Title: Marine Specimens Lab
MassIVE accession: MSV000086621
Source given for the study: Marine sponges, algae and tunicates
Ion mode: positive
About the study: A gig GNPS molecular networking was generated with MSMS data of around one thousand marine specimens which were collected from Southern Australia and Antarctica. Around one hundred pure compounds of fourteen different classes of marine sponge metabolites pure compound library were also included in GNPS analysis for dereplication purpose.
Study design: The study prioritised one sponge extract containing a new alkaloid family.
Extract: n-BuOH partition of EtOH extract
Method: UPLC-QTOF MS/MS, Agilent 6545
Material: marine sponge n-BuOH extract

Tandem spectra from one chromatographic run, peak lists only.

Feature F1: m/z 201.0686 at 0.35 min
> (138.988 100)
> (141.002 67)
> (56.032 27)
> (99.993 25)
> (167.980 21)
> (68.029 17)
> (62.041 17)
> (71.028 16)
> (108.034 12)
> (85.981 10)

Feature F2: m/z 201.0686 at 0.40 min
> (138.988 100)
> (141.003 64)
> (98.981 28)
> (99.989 23)
> (56.033 20)
> (139.994 16)
> (123.053 15)
> (142.010 13)
> (95.030 11)
> (85.979 11)

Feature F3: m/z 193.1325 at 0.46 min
> (135.092 100)
> (136.098 89)
> (175.122 68)
> (193.130 61)
> (134.082 42)
> (94.064 41)
> (95.060 41)
> (107.060 35)
> (97.058 28)
> (160.097 23)

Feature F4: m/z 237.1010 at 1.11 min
> (130.067 100)
> (116.049 19)
> (89.038 17)
> (77.042 14)
> (103.056 12)
> (144.047 8)
> (160.043 7)
> (180.079 6)
> (142.028 6)
> (67.052 5)

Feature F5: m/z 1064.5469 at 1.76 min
> (1064.548 100)
> (175.110 5)
> (311.128 4)
> (507.251 4)
> (118.088 3)
> (160.034 3)
> (578.287 3)
> (74.062 3)
> (955.482 3)
> (120.077 3)

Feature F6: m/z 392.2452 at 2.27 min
> (140.033 100)
> (58.062 25)
> (81.066 22)
> (67.051 21)
> (95.081 14)
> (69.067 14)
> (55.050 11)
> (96.994 10)
> (109.096 7)
> (141.032 7)

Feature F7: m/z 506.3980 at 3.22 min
> (134.096 100)
> (105.069 40)
> (135.099 12)
> (106.072 3)
> (117.069 3)

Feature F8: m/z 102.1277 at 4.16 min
> (58.064 100)

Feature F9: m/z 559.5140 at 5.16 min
> (559.518 100)
> (155.085 7)
> (515.300 7)
> (221.084 4)
> (514.332 3)
> (458.259 1)
> (556.692 1)

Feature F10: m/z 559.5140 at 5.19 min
> (559.516 100)
> (195.083 5)
> (385.222 3)
> (556.267 2)
> (299.148 2)
> (474.142 2)
> (405.089 1)
> (208.057 1)
> (89.058 1)
> (556.234 1)

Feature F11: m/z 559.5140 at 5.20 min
> (559.513 100)
> (119.991 4)
> (555.542 2)
> (57.074 2)

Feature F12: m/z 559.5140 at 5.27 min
> (559.517 100)
> (73.027 10)
> (308.324 3)
> (81.073 3)
> (249.146 3)
> (557.729 2)
> (282.084 1)
> (556.978 1)
